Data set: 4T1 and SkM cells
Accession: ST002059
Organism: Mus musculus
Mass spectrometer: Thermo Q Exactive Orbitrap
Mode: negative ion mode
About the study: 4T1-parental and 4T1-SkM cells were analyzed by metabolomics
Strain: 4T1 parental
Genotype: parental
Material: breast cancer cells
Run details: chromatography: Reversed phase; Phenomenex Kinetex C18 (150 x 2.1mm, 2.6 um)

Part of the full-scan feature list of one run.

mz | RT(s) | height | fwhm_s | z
174.953 | 227 | 2.0e5 | 2 | -
123.968 | 227 | 1.5e5 | 2 | -
165.018 | 227 | 1.3e5 | 8 | -
127.896 | 227 | 1.0e5 | 3 | -
196.901 | 228 | 4.4e5 | 19 | -
96.975 | 228 | 3.8e5 | 3 | -
176.948 | 228 | 3.6e5 | 5 | -
278.870 | 228 | 2.9e5 | 4 | -
130.086 | 228 | 2.1e5 | 13 | 1
156.996 | 228 | 1.4e5 | 3 | -
103.002 | 228 | 1.3e5 | 6 | -
276.875 | 228 | 9.7e5 | 5 | -
155.001 | 228 | 9.5e5 | 28 | -
198.897 | 228 | 9.1e5 | 4 | -
277.874 | 228 | 1.9e5 | 5 | -
99.005 | 228 | 1.8e5 | 8 | -
292.899 | 228 | 1.8e5 | 3 | -
178.972 | 228 | 1.5e5 | 5 | -
199.897 | 228 | 1.4e5 | 4 | -
98.971 | 229 | 9.0e5 | 5 | -
238.911 | 229 | 6.2e5 | 3 | -
236.916 | 229 | 2.3e5 | 4 | -
215.009 | 229 | 1.4e5 | 5 | -
354.852 | 229 | 1.4e5 | 8 | 1
178.944 | 229 | 7.3e5 | 4 | -
180.940 | 229 | 3.8e5 | 4 | -
240.907 | 229 | 3.1e5 | 3 | -
318.885 | 229 | 1.7e5 | 3 | 1
258.918 | 229 | 1.2e5 | 3 | -
114.935 | 230 | 1.0e6 | 7 | 1
76.969 | 230 | 1.0e5 | 15 | -
221.121 | 231 | 7.0e5 | 20 | 1
196.894 | 231 | 3.5e5 | 13 | -
299.099 | 231 | 2.0e5 | 13 | -
194.946 | 231 | 1.8e5 | 8 | -
134.893 | 231 | 4.6e6 | 19 | -
96.968 | 231 | 4.0e6 | 13 | 1
136.891 | 231 | 1.5e6 | 19 | -
78.958 | 231 | 5.3e5 | 13 | -
239.077 | 231 | 5.1e5 | 13 | 1
135.894 | 231 | 5.0e5 | 19 | 1
174.946 | 231 | 2.8e5 | 22 | -
132.899 | 231 | 2.2e5 | 19 | -
176.935 | 231 | 1.5e5 | 10 | -
191.019 | 233 | 1.6e5 | 19 | -
274.879 | 233 | 1.1e5 | 14 | -
161.099 | 233 | 1.1e5 | 11 | 1
272.883 | 234 | 1.1e5 | 16 | -
194.905 | 240 | 1.6e6 | 25 | -
195.905 | 240 | 2.6e5 | 25 | 1
294.831 | 242 | 6.7e5 | 15 | 1
217.853 | 244 | 2.2e5 | 15 | -
216.853 | 247 | 1.0e6 | 16 | -
106.040 | 251 | 8.9e5 | 16 | -
91.029 | 253 | 1.2e5 | 9 | -
136.050 | 255 | 1.4e5 | 32 | -
91.029 | 255 | 1.2e5 | 24 | -
127.000 | 257 | 6.3e5 | 13 | 1
136.050 | 291 | 1.3e5 | 11 | -
